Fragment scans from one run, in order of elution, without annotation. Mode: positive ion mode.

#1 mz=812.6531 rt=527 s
- intense [>50%]: 812.6591
- moderate [10-50%]: 794.6826 421.3667 632.6299 423.3830 671.6336
- faint [<10%]: 392.2921 390.2778 264.2685 614.6241 650.6451 184.0729 627.5336 395.3517

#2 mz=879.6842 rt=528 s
- intense [>50%]: 879.6802
- moderate [10-50%]: 866.6583
- faint [<10%]: 738.6447 833.5953 807.5901 696.6066 820.5935 674.6152

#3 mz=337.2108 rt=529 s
- intense [>50%]: 59.0633 337.2092
- faint [<10%]: 279.0987 295.1706 279.0792 254.1458 221.1188

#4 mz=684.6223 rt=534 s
- intense [>50%]: 579.5210 410.3339 411.3353
- moderate [10-50%]: 384.3176 409.3318 578.5251 385.3189 383.3158
- faint [<10%]: 577.5157

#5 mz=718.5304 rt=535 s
- intense [>50%]: 718.5398
- moderate [10-50%]: 339.2874 282.2784 603.5386 577.5181
- faint [<10%]: 700.5320 701.5198 184.0737 701.6001 283.2826

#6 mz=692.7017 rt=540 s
- intense [>50%]: 577.5173
- moderate [10-50%]: 414.2703 413.2677 59.0630
- faint [<10%]: 302.1473 301.1435 675.6549

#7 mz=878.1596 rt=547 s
- intense [>50%]: 878.1640
- moderate [10-50%]: 578.5226 874.7097 184.0720 873.7147 859.6976 872.6996 604.5400
- faint [<10%]: 860.6821 689.6407 860.7226 577.5308 858.6959 186.0789 185.0747 842.7350 577.5035 603.5395 692.6596 689.6609 579.4902 505.3472 504.3367 875.7357 819.6503 836.6040 590.4440 547.4851 576.5098 187.0798 603.5117 861.7413 858.6776 842.7573 607.4954 875.6901

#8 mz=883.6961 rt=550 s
- intense [>50%]: 872.7117
- moderate [10-50%]: 883.6965
- faint [<10%]: 835.6198 184.0731 711.6249 873.7150

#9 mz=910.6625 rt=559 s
- intense [>50%]: 910.6689
- moderate [10-50%]: 851.5917
- faint [<10%]: 431.0876 357.0673 432.0883 430.0905 356.0691 429.0865 343.0157 355.0708 433.0804 162.9550

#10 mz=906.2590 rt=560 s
- intense [>50%]: 906.2592
- moderate [10-50%]: 429.0880 355.0705
- faint [<10%]: 341.0159 281.0502 221.0841 503.1059 889.2236 415.0381 295.1037 207.0325

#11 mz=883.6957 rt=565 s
- intense [>50%]: 872.7101
- faint [<10%]: 835.6194 184.0728 711.6274 601.5157 873.7169

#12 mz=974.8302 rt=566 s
- intense [>50%]: 974.8245
- moderate [10-50%]: 873.7168
- faint [<10%]: 872.7236 184.0718 887.7240 892.6711 264.2671 894.7155

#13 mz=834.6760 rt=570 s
- intense [>50%]: 834.6806
- moderate [10-50%]: 575.5033
- faint [<10%]: 603.5266 184.0733 747.4969 88.1124 817.7059 603.5616 775.5865 549.4802

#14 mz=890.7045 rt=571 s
- intense [>50%]: 591.4975 617.5140
- moderate [10-50%]: 577.5178 575.5017 619.5283 873.7476 603.5331 593.5095
- faint [<10%]: 855.7361 886.7218 872.7122 595.4739 589.4800

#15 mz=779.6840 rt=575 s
- intense [>50%]: 779.6769
- moderate [10-50%]: 744.6285
- faint [<10%]: 474.3315 59.0630 762.6349 732.5813 726.6014 473.3253 769.6266 221.0551 505.3921 606.5599 506.4100 606.5369 490.3184 577.5123 462.3001 552.4937 547.4739 769.6678 576.4995 714.5535 492.3460 237.0411

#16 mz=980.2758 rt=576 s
- intense [>50%]: 980.2756
- moderate [10-50%]: 429.0886 503.1074 355.0697 281.0509
- faint [<10%]: 341.0173 221.0841 963.2521 415.0378 295.1025 369.1197 207.0315 147.0644

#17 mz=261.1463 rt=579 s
- intense [>50%]: 98.9780
- moderate [10-50%]: 159.0243 201.0634 140.9984 159.9994 141.0417 140.0035

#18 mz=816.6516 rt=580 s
- intense [>50%]: 519.4408 545.4570 573.4885 599.5040 799.6824
- moderate [10-50%]: 517.4258 601.5190 521.4580 571.4739 575.5034 547.4742
- faint [<10%]: 781.6725 263.2378 184.0737 543.4400 814.1008

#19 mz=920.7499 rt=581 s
- intense [>50%]: 920.7584 603.5342
- moderate [10-50%]: 885.7916 903.8008
- faint [<10%]: 601.5175 575.5001 605.5474 775.6746 621.5395 861.6431

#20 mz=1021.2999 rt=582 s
- intense [>50%]: 1002.8611
- moderate [10-50%]: 1021.3014 1003.8715 576.5686 264.2671
- faint [<10%]: 602.5816 577.5684 427.3067 604.6027 594.5885

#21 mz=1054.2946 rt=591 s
- intense [>50%]: 1054.2947
- moderate [10-50%]: 355.0708 429.0894
- faint [<10%]: 503.1077 281.0514 221.0846 1037.2721 341.0179 577.1263 295.1024 415.0370 369.1220 207.0316 1050.9175

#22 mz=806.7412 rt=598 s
- intense [>50%]: 535.4711 547.4718
- moderate [10-50%]: 561.4849 507.4389 521.4531 533.4557 575.5015 509.4567
- faint [<10%]: 563.4992 589.5156 603.5331 519.4415 549.4852 789.6931

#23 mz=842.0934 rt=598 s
- intense [>50%]: 184.0735 575.5091
- moderate [10-50%]: 577.5040 823.7046 601.5062 547.4703 577.5291 545.4536 569.4705 545.4398 807.6864 597.4814
- faint [<10%]: 543.4309 495.4370 825.6855 569.4562 543.4655 523.4765 573.4910 825.7179 185.0816 599.4760 571.4639 217.1900 205.1619 422.4410

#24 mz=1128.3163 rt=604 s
- intense [>50%]: 1128.3108
- moderate [10-50%]: 429.0869 355.0685
- faint [<10%]: 503.1049 1111.2854 281.0500 221.0837 341.0141 295.1030 577.1252 369.1200 415.0349 651.1415 207.0307

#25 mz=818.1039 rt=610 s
- intense [>50%]: 184.0724
- moderate [10-50%]: 547.4718 185.0771 633.5710 573.4928
- faint [<10%]: 549.4813 760.5945 760.5644 521.4677 730.5653 730.5970 577.5288 551.4946

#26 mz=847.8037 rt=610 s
- intense [>50%]: 576.5028 574.4879 575.4991 550.4875 549.4840 573.4845 548.4728 830.7280 602.5199 547.4695
- moderate [10-50%]: 601.5162 263.2368 812.7198
- faint [<10%]: 845.0524 604.5360 578.5172 264.2407 237.2215 313.2735

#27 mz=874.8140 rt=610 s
- intense [>50%]: 575.4941 603.5239 602.5206 574.4897 576.5043 577.5078 857.7483 601.5140
- moderate [10-50%]: 573.4869 600.5061 839.7397
- faint [<10%]: 871.9791 689.6429 599.5024 264.2404 184.0729 263.2370

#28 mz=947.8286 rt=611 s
- intense [>50%]: 602.5225 601.5151
- moderate [10-50%]: 930.7566 648.5042 650.5194 626.5234 647.5056 625.5184
- faint [<10%]: 649.5123 674.5266 339.2897 311.2332 624.5079 604.5374

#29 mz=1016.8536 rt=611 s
- intense [>50%]: 999.6904 1016.8619
- moderate [10-50%]: 901.7517 852.6972 574.4899 852.7311 573.4894 549.4670 576.5049 998.6462 550.4792
- faint [<10%]: 88.1144 998.6972 575.5396 602.5305 999.6185 548.4760 999.6411

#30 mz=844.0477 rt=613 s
- intense [>50%]: 184.0735
- moderate [10-50%]: 659.5942 573.4777 573.5035
- faint [<10%]: 577.5220 547.4575 185.0788 572.4623 571.4835 659.6161

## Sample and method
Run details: run type: pooled QC
Data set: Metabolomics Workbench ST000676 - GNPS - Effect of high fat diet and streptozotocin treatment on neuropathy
